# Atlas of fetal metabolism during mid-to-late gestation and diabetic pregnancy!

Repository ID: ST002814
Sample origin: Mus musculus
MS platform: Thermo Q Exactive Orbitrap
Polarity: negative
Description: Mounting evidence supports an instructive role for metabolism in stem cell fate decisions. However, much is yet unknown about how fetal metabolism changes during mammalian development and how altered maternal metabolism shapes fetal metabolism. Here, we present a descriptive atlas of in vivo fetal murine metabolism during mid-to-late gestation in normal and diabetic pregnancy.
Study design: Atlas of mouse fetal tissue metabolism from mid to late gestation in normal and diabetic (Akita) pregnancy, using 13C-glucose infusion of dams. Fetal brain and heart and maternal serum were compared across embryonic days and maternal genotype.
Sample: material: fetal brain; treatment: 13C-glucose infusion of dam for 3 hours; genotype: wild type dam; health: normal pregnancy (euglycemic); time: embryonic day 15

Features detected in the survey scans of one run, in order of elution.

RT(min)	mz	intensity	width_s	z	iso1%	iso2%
18.05	432.8559	2.8e4	30	-	-	-
18.05	523.8171	2.6e4	27	-	-	-
18.05	331.8927	2.6e4	13	-	-	-
18.05	184.9513	2.5e4	152	-	-	-
18.05	470.8368	2.5e4	30	-	-	-
18.05	555.8077	2.5e4	17	-	-	-
18.05	320.9021	2.4e4	27	-	-	-
18.05	477.8334	2.3e4	13	-	-	-
18.05	346.8869	2.2e4	24	-	-	-
18.05	406.8686	2.0e4	17	-	-	-
18.05	363.8812	2.0e4	13	-	-	-
18.05	353.8872	1.8e4	13	-	-	-
18.05	544.8267	1.7e4	17	-	-	-
18.05	210.0793	1.6e4	30	-	-	-
18.11	182.9349	1.1e5	62	-	-	-
18.11	409.8657	5.3e4	23	-	-	-
18.11	366.8840	5.1e4	27	-	-	-
18.11	505.8322	4.9e4	27	-	-	-
18.11	495.8338	4.8e4	24	-	-	-
18.11	452.8509	4.5e4	27	-	-	-
18.11	419.8653	4.4e4	24	-	-	-
18.11	644.7823	4.3e4	17	-	-	-
18.11	343.8952	4.1e4	30	-	-	-
18.11	399.8687	3.8e4	30	-	-	-
18.11	485.8364	3.4e4	24	-	-	-
18.11	556.8034	3.4e4	24	-	-	-
18.11	576.7997	3.1e4	17	-	-	-
18.11	568.8107	2.9e4	17	-	-	-
18.11	682.7648	2.2e4	20	-	-	-
18.11	566.8025	2.0e4	37	-	-	-
18.11	661.7750	1.9e4	20	-	-	-
18.11	359.8906	1.8e4	34	-	-	-
18.11	502.8297	1.8e4	17	-	-	-
18.16	183.0282	1.1e5	106	-	-	-
18.16	182.9546	8.8e4	79	-	-	-
18.16	314.8989	7.7e4	30	-	-	-
18.16	538.8187	5.6e4	24	-	-	-
18.16	558.8143	4.7e4	24	-	-	-
18.16	613.2959	4.5e4	21	-	-	-
18.16	185.0261	3.7e4	120	-	-	-
18.16	101.9793	3.4e4	51	-	-	-
18.16	611.7968	3.1e4	20	-	-	-
18.16	780.7598	2.5e4	14	-	-	-
18.16	95.0033	2.1e4	51	-	-	-
18.16	94.9691	2.1e4	138	-	-	-
18.16	472.8480	2.1e4	17	-	-	-
18.22	665.7763	2.6e5	21	1	12	-
18.22	559.8121	2.5e5	24	-	-	-
18.22	579.8076	2.3e5	24	1	15	-
18.22	685.7709	1.9e5	24	1	18	-
18.22	100.9954	1.8e5	14	-	-	-
18.22	101.0108	1.8e5	27	-	-	-
18.22	738.7538	1.6e5	21	-	-	-
18.22	100.9735	1.5e5	20	-	-	-
18.22	484.8487	1.4e5	30	-	-	-
18.22	654.7849	1.4e5	24	-	-	-
18.22	123.0019	1.1e5	24	-	-	-
18.22	791.7369	9.7e4	21	-	-	-
18.22	453.8484	9.3e4	27	-	-	-
18.22	526.8256	9.1e4	27	-	-	-
18.22	182.9376	9.1e4	44	-	-	-
18.22	802.7373	8.7e4	21	-	-	-
18.22	348.3862	8.2e4	27	2	64	-
18.22	908.7038	7.5e4	24	-	-	-
18.22	601.8018	7.4e4	24	-	-	-
18.22	368.3823	7.3e4	27	2	55	-
18.22	844.7202	7.2e4	21	-	-	-
18.22	696.7721	7.0e4	21	-	-	-
18.22	877.7039	6.6e4	21	1	34	-
18.22	666.2776	5.0e4	21	2	63	-
18.22	983.6681	4.9e4	17	-	-	-
18.22	749.7583	4.9e4	21	-	-	-
18.22	746.7459	4.9e4	24	-	-	-
18.22	732.0900	4.7e4	17	-	-	-
18.22	560.3137	4.3e4	21	-	-	-
18.22	580.3095	4.3e4	21	2	79	-
18.22	767.4120	4.2e4	14	-	-	-
18.22	838.0535	4.0e4	17	-	-	-
18.22	590.8130	4.0e4	24	-	-	-
18.22	686.2742	3.9e4	17	2	89	-
18.22	82.9730	3.9e4	17	-	-	-
18.22	950.6843	3.6e4	21	-	-	-
18.22	719.2604	3.5e4	17	2	100	-
18.22	185.0334	3.2e4	27	-	-	-
18.22	772.2425	2.9e4	17	-	-	-
18.22	184.9891	2.9e4	24	-	-	-
18.22	633.2927	2.9e4	17	2	105	-
18.22	145.0199	2.6e4	31	-	-	-
18.22	295.4042	2.5e4	24	-	-	-
18.22	664.7782	2.3e4	24	-	-	-
18.22	750.7485	2.0e4	20	-	-	-
18.22	399.8822	1.8e4	20	-	-	-
18.27	546.8227	1.8e5	30	-	-	-
18.27	200.9561	1.8e5	51	-	-	-
18.27	632.7890	1.6e5	24	1	20	-
18.27	771.7404	1.4e5	24	-	-	-
18.27	122.9801	1.2e5	14	-	-	-
18.27	378.8845	9.5e4	34	-	-	-
18.27	401.3682	9.4e4	27	-	-	-
18.27	683.4370	8.3e4	17	-	-	-
18.27	897.7019	7.4e4	17	-	-	-
18.27	707.7663	7.0e4	21	-	-	-
18.27	789.4011	6.5e4	17	-	-	-
18.27	356.9028	6.4e4	27	-	-	-
18.27	246.9415	5.8e4	24	-	-	-
18.27	760.7483	5.7e4	21	-	-	-
18.27	143.0310	5.6e4	31	-	-	-
18.27	188.9656	5.6e4	20	-	-	-
18.27	124.0001	5.3e4	27	-	-	-
18.27	178.9741	5.3e4	44	-	-	-
18.27	754.0790	5.1e4	17	-	-	-
18.27	866.7120	4.8e4	17	-	-	-
18.27	813.7301	4.5e4	17	-	-	-
18.27	166.9789	4.3e4	21	-	-	-
18.27	643.7943	4.2e4	21	-	-	-
18.27	652.7877	4.1e4	27	-	-	-
18.27	852.7117	4.1e4	20	-	-	-
18.27	122.9698	3.6e4	31	-	-	-
18.27	228.9673	3.5e4	14	-	-	-
18.27	817.3947	3.5e4	14	-	-	-
18.27	855.7217	3.4e4	14	-	-	-
18.27	84.9892	3.3e4	38	-	-	-
18.27	122.9470	3.2e4	14	-	-	-
18.27	739.2564	3.2e4	21	-	-	-
18.27	140.9944	3.1e4	24	-	-	-
18.27	141.0211	3.1e4	27	-	-	-
18.27	122.9603	3.1e4	24	-	-	-
18.27	144.9931	3.0e4	20	-	-	-
18.27	229.0227	2.9e4	20	-	-	-
18.27	164.9766	2.9e4	24	-	-	-
18.27	970.6768	2.7e4	24	-	-	-
18.27	168.9716	2.5e4	21	-	-	-
18.27	99.0048	2.3e4	38	-	-	-
18.27	431.8672	2.2e4	17	-	-	-
18.27	91.6375	2.2e4	21	-	-	-
18.27	249.1487	2.1e4	275	-	-	-
18.27	864.7117	1.8e4	21	-	-	-
18.34	96.9867	2.3e5	24	-	-	-
18.34	100.9578	1.9e5	17	-	-	-
18.34	100.0001	1.8e5	31	-	-	-
18.34	100.9723	1.8e5	14	-	-	-
18.34	134.9840	1.6e5	41	-	-	-
18.34	182.9877	1.3e5	99	-	-	-
18.34	100.9876	1.1e5	27	-	-	-
18.34	277.9237	1.1e5	37	-	-	-
18.34	100.9802	9.6e4	27	-	-	-
18.34	268.9236	8.7e4	34	-	-	-
18.34	237.9311	7.7e4	24	-	-	-
18.34	160.9633	7.4e4	34	-	-	-
18.34	147.9613	7.1e4	27	-	-	-
18.34	187.9540	6.8e4	21	-	-	-
18.34	82.9732	5.6e4	34	-	-	-
18.34	165.9719	5.3e4	24	-	-	-
18.34	99.0412	4.0e4	38	-	-	-
18.34	253.9262	3.7e4	24	-	-	-
18.34	100.9886	3.5e4	34	-	-	-
18.34	100.9792	3.3e4	41	-	-	-
18.34	440.8843	3.2e4	34	-	-	-
18.34	810.7269	3.1e4	21	-	-	-
18.34	100.9768	3.0e4	21	-	-	-
18.34	100.9899	2.7e4	27	-	-	-
18.34	250.9388	2.5e4	14	-	-	-
18.34	292.9080	2.5e4	48	-	-	-
18.34	293.9189	2.3e4	30	-	-	-
18.34	272.0180	2.0e4	21	-	-	-
18.39	100.9952	1.3e5	14	-	-	-
18.39	620.7811	1.1e5	17	-	-	-
18.39	673.7631	1.0e5	17	-	-	-
18.39	100.9807	9.4e4	34	-	-	-
18.39	567.7990	7.5e4	14	-	-	-
18.39	122.9614	7.1e4	27	-	-	-
18.39	122.9288	7.0e4	24	-	-	-
18.39	587.7948	7.0e4	17	-	-	-
18.39	779.7262	6.3e4	10	-	-	-
18.39	122.9623	6.2e4	24	-	-	-
18.39	640.7776	5.7e4	17	-	-	-
18.39	662.7714	5.4e4	14	-	-	-
18.39	799.7223	4.6e4	10	-	-	-
18.39	715.7514	3.6e4	27	-	-	-
18.39	704.7622	3.6e4	20	-	-	-
18.39	188.8673	3.5e4	31	-	-	-
18.39	609.7871	3.3e4	30	-	-	-
18.39	114.9998	3.0e4	68	-	-	-
18.39	188.9310	3.0e4	21	-	-	-
18.39	768.7348	3.0e4	24	-	-	-
18.39	821.7161	2.9e4	20	-	-	-
18.39	122.9724	2.6e4	21	-	-	-
18.39	122.9835	2.4e4	14	-	-	-
18.45	355.8717	2.2e5	17	-	-	-
18.45	456.8328	1.8e5	14	-	-	-
18.45	840.6961	1.6e5	10	-	-	-
18.45	375.8677	1.6e5	17	-	-	-
18.45	628.7680	1.6e5	14	-	-	-
18.45	522.8040	1.5e5	14	-	-	-
18.45	100.9564	9.8e4	17	-	-	-
18.45	946.6606	8.4e4	14	-	-	-
18.45	562.7966	7.9e4	17	-	-	-
18.45	81.9895	3.9e4	34	-	-	-
18.51	288.8947	1.8e5	17	-	-	-
18.51	538.7780	1.0e5	14	-	-	-
